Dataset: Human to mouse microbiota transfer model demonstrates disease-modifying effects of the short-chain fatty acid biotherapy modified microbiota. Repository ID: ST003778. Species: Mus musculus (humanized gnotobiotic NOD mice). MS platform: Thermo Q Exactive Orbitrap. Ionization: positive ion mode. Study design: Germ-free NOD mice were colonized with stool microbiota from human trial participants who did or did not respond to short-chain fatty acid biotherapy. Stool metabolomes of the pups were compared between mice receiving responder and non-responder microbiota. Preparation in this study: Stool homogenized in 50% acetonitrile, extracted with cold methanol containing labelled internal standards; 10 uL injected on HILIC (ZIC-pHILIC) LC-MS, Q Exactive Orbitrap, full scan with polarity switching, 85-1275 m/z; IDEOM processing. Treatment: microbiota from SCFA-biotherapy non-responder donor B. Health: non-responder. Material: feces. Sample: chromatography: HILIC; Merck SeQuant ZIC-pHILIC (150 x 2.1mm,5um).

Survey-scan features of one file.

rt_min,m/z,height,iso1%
21.47,182.1029,5.6e6,-
21.47,429.1874,1.8e6,-
21.49,141.1138,1.5e6,-
21.51,389.1928,4.0e6,-
21.51,361.1674,1.9e6,-
21.51,229.1665,1.6e6,-
21.51,303.1084,1.5e6,-
21.51,325.1398,1.3e6,-
21.51,242.1617,1.2e6,-
21.52,318.1774,3.2e6,-
21.52,132.1022,2.5e6,-
21.52,363.1528,2.2e6,-
21.52,330.1553,1.9e6,-
21.52,177.1239,1.6e6,-
21.52,319.1221,1.3e6,-
21.54,164.1286,3.7e6,-
21.54,122.0812,1.8e6,-
21.54,377.1932,1.7e6,-
21.55,390.1884,2.8e6,-
21.55,328.1555,1.2e6,-
21.57,315.1537,6.2e6,19
21.57,311.1415,2.1e6,32
21.57,341.1437,1.7e6,-
21.58,329.1522,5.1e6,-
21.58,393.1879,3.1e6,-
21.58,448.2089,2.7e6,-
21.58,286.1401,2.0e6,-
21.58,379.1799,1.9e6,-
21.58,314.6535,1.1e6,-
21.60,406.1333,2.6e6,-
21.60,419.2152,2.3e6,-
21.60,144.0659,1.3e6,-
21.61,238.1357,3.8e6,-
21.63,186.1245,1.6e6,-
21.63,282.1564,1.3e6,-
21.65,343.1988,4.4e6,-
21.65,139.0182,4.0e6,-
21.65,252.1347,3.1e6,13
21.65,303.2128,1.8e6,-
21.65,192.6165,1.4e6,42
